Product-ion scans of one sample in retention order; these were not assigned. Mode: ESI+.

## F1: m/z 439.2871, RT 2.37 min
over 40%:
183.1486	211.1433	229.1520	326.2086
10 to 40%:
86.0962	116.0684	195.1087	213.1244	327.2032
up to 10%:
184.1510

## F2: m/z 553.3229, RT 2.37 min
over 40%:
229.1542
10 to 40%:
183.1502	211.1434	212.1032	244.1289	267.1358	309.1438	325.1919	343.2002	440.2530

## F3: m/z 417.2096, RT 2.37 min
over 40%:
127.0858	155.0803
10 to 40%:
116.0702	120.0807	217.1310	263.1311
up to 10%:
70.0652	128.0827	274.1559	302.1552

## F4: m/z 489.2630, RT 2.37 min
over 40%:
211.1440	233.1242	261.1207
10 to 40%:
116.0714	183.1462	218.1390	234.1312	244.1304	279.1361	376.1873

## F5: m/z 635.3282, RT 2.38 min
over 40%:
314.1719
10 to 40%:
211.1420	217.1234	229.1488	315.1736
up to 10%:
196.0650	213.0804	245.1303	294.1800	360.1916

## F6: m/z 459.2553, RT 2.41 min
over 40%:
263.1403	360.1904
10 to 40%:
70.0624	169.1335	197.1266	264.1429	361.1962
up to 10%:
126.0555	170.1410	245.1395

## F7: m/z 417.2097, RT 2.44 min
over 40%:
127.0849	155.0793
10 to 40%:
120.0845	140.0722	156.0868	217.1286	275.1540
up to 10%:
70.0611	116.0686	230.1529

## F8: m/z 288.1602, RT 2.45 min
over 40%:
110.0699	178.1317	223.1545
10 to 40%:
86.0893	116.0729	120.0809	206.1350	221.0296	251.1525
up to 10%:
70.0624

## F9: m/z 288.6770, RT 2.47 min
over 40%:
110.0708	178.1316	223.1555
10 to 40%:
70.0621	116.0680	206.1254	251.1480
up to 10%:
155.0341	161.0760	224.1625

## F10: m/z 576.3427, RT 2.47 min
over 40%:
183.1473	211.1458	223.1581	251.1479
10 to 40%:
110.0711	178.1342	229.1521	252.1507	326.2068	461.2834

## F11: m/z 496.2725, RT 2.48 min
over 40%:
183.1487	266.1139	351.2011
10 to 40%:
70.0635	183.0766	211.1424	229.1475	238.1192	267.1174	352.2126

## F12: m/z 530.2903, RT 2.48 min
over 40%:
229.1551
10 to 40%:
70.0624	120.0799	127.0856	155.0816	217.1182	218.1394	230.1508	286.1718	383.2262

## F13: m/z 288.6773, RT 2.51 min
over 40%:
110.0708	178.1333	223.1549
10 to 40%:
70.0630	116.0729	179.1354	251.1478
up to 10%:
83.0620	206.1248	224.1620

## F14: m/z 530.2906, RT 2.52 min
over 40%:
155.0806	229.1534
10 to 40%:
127.0870	188.0734	217.1287	230.1500	270.1443	284.1407	337.2189	383.2286

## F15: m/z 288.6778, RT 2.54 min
over 40%:
110.0705	178.1328	223.1553
10 to 40%:
70.0651	206.1293	224.1573	251.1522
up to 10%:
111.0698	116.0684	252.1590

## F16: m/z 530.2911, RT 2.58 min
over 40%:
155.0814	229.1535
10 to 40%:
86.0924	120.0842	127.0835	217.1368	230.1544	286.1737	383.2301
up to 10%:
156.0812

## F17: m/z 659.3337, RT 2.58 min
over 40%:
344.1823
10 to 40%:
141.1047	169.0963	170.0976	199.1062	227.1048	245.1230	247.1285	316.1641	345.1897

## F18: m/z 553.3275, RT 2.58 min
over 40%:
229.1554	326.2068
10 to 40%:
183.1485	230.1515	439.1974
up to 10%:
200.1422	211.1450	244.1300	327.2140	440.2602

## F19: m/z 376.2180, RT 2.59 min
over 40%:
120.0802	229.1559
10 to 40%:
70.0637	230.1597
up to 10%:
96.0522	141.0622	157.0565	162.1213	209.1214	217.1299

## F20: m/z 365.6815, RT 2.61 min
over 40%:
167.0802	217.1348	244.1651
10 to 40%:
129.1024	147.1075	168.0815	209.1324	215.0845	245.1658	246.1651

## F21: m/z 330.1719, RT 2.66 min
over 40%:
120.0820	169.0959	217.1329	270.1611	298.1557
10 to 40%:
84.0413	183.1127	199.1101	227.1039	245.1304

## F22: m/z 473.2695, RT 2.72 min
over 40%:
229.1547
10 to 40%:
217.1307	230.1541
up to 10%:
70.0645	185.0869	212.1518	215.1379	218.1409	245.1262	310.1410

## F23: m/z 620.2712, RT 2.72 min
over 40%:
217.1318	245.1259
10 to 40%:
120.0809	167.0754	218.1423	229.1516	233.0998	261.0896	263.1330	360.1889

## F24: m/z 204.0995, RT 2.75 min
over 40%:
159.0661
10 to 40%:
120.0407	145.0493	158.0566	160.0728	172.0742	173.0783	202.1198
up to 10%:
162.0513	186.0941

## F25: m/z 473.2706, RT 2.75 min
over 40%:
217.1312	229.1547
10 to 40%:
120.0808	183.1520
up to 10%:
199.1228	218.1405	245.1308	310.1746	360.2036	419.6843

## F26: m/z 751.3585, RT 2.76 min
over 40%:
169.1307	263.1392	360.1890	489.2317
10 to 40%:
197.1241	217.1305	233.1297	262.1314	326.1704	589.2899

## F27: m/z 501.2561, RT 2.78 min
over 40%:
155.0806	213.0867	230.1138
10 to 40%:
136.0744	183.1485	217.1344	252.1350	261.1238	337.2257	365.2232

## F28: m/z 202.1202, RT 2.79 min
over 40%:
159.0657
10 to 40%:
160.0741	202.1211
up to 10%:
119.0285	130.0656	153.0562	155.0737	161.0794	184.0736	187.0606

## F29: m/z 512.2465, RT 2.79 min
over 40%:
136.0740	217.1341	218.1360	233.1275
10 to 40%:
137.0731	230.1131	245.1271	261.1246	337.2220	359.2041

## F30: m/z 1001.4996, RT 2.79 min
over 40%:
230.1136	337.2235	365.2162	594.3212
10 to 40%:
155.0830	183.1477	233.1272	252.1341	772.4100	1001.5137

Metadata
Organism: Pseudomonas aeruginosa
Acquired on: microTOF LC
Sample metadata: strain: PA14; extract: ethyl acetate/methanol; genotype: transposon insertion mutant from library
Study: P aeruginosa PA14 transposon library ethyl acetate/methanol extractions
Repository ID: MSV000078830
